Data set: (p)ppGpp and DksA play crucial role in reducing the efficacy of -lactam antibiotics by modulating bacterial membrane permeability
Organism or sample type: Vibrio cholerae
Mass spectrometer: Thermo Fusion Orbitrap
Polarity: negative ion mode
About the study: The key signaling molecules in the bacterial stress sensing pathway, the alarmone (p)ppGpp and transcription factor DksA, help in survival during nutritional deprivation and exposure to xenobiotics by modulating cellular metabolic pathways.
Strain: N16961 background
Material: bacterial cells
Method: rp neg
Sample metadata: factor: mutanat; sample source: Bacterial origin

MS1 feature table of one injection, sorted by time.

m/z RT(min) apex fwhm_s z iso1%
190.9284 0.05 2.8e6 10 1 2
146.9385 0.05 2.1e6 10 1 2
336.8589 0.05 1.0e6 6 - -
224.9088 0.05 5.8e5 6 - -
207.9186 0.05 4.4e5 10 - -
241.8990 0.05 3.6e5 10 - -
102.9486 0.05 2.8e5 10 - -
197.8898 0.05 2.5e5 11 - -
307.8561 0.05 2.1e5 6 - -
188.9331 0.05 1.7e5 10 - -
386.8413 0.05 1.6e5 8 - -
163.9287 0.05 1.6e5 10 - -
326.8300 0.05 1.5e5 6 - -
144.9432 0.05 1.3e5 10 - -
352.8537 0.05 1.2e5 6 - -
123.9463 0.05 1.0e5 8 - -
189.9315 0.05 1.0e5 24 - -
338.8588 0.05 9.1e4 6 - -
153.8998 0.05 8.5e4 10 - -
199.8868 0.05 7.9e4 10 - -
103.9200 0.05 7.8e4 8 - -
420.8413 0.05 7.1e4 8 - -
145.9416 0.05 6.2e4 22 - -
297.8273 0.05 6.2e4 6 - -
349.8672 0.05 5.9e4 8 - -
138.9067 0.05 5.0e4 10 - -
147.9390 0.05 4.4e4 8 - -
472.8337 0.08 4.7e4 18 - -
186.8976 0.11 4.0e4 20 - -
122.0246 0.17 4.4e4 18 - -
93.0077 0.26 4.7e4 11 - -
134.8647 0.38 7.8e4 21 - -
132.8677 0.41 1.2e5 23 - -
134.8659 0.41 4.8e4 21 - -
136.8630 0.41 3.8e4 21 - -
148.9187 0.41 3.6e4 23 - -
192.9288 0.44 1.2e5 19 1 5
243.8995 0.44 1.1e5 11 - -
146.9233 0.44 9.3e4 23 - -
245.8949 0.44 4.4e4 12 - -
93.0077 0.44 4.3e4 12 - -
115.9205 0.44 4.1e4 9 - -
226.9093 0.44 3.5e4 18 - -
235.9262 0.46 5.0e5 16 1 4
207.9312 0.46 2.6e5 16 1 4
145.9307 0.46 1.6e5 14 - -
117.9285 0.46 7.4e4 14 - -
285.9087 0.46 5.1e4 14 - -
303.9137 0.46 4.0e4 19 - -
252.9164 0.46 3.8e4 12 - -
116.9284 0.49 6.5e5 16 - -
239.9032 0.49 7.2e4 14 - -
225.8973 0.49 6.0e4 11 - -
215.8685 0.49 5.4e4 9 - -
158.9784 0.52 9.8e5 7 1 12
174.9560 0.52 8.6e5 7 1 3
130.9835 0.52 1.6e5 7 - -
175.9686 0.52 1.1e5 5 - -
191.9462 0.52 1.0e5 5 - -
275.9062 0.52 7.8e4 5 - -
148.9496 0.52 6.0e4 5 - -
304.9090 0.52 4.6e4 5 - -
164.9272 0.52 4.5e4 5 - -
365.8835 0.52 3.7e4 9 - -
100.9334 0.52 3.7e4 9 - -
173.9261 0.52 3.3e4 9 - -
338.9889 0.55 3.6e5 5 - -
226.9661 0.55 3.5e5 5 - -
129.9756 0.55 3.4e5 7 - -
242.9436 0.55 2.2e5 5 - -
394.8909 0.55 8.4e4 7 - -
328.9039 0.55 4.4e4 5 - -
184.9159 0.55 4.1e4 5 - -
112.9855 0.58 8.3e6 7 - -
196.9468 0.58 3.6e4 9 - -
102.9567 0.61 3.3e6 7 - -
104.9537 0.61 1.1e6 5 - -
164.9570 0.61 1.9e5 7 - -
118.9308 0.61 6.5e4 11 - -
92.9279 0.64 6.7e6 5 - -
94.9249 0.64 4.4e6 5 - -
152.8836 0.64 1.1e6 5 - -
150.8865 0.64 1.1e6 5 - -
96.9219 0.64 6.9e5 5 - -
108.9018 0.64 4.7e5 5 - -
154.8806 0.64 3.5e5 5 - -
110.8989 0.64 3.1e5 5 - -
154.9281 0.67 8.4e5 7 - -
212.8869 0.67 3.1e5 5 - -
156.9252 0.67 2.9e5 7 - -
214.8840 0.67 1.9e5 5 - -
316.9812 0.67 1.5e5 7 - -
228.9651 0.67 8.0e4 9 - -
136.9175 0.67 5.5e4 5 - -
318.9783 0.67 4.9e4 5 - -
274.8871 0.67 4.8e4 12 - -
170.9021 0.67 4.6e4 5 - -
286.9706 0.67 4.3e4 5 - -
146.0458 0.70 2.1e7 5 1 5
197.8081 0.70 5.8e6 11 - -
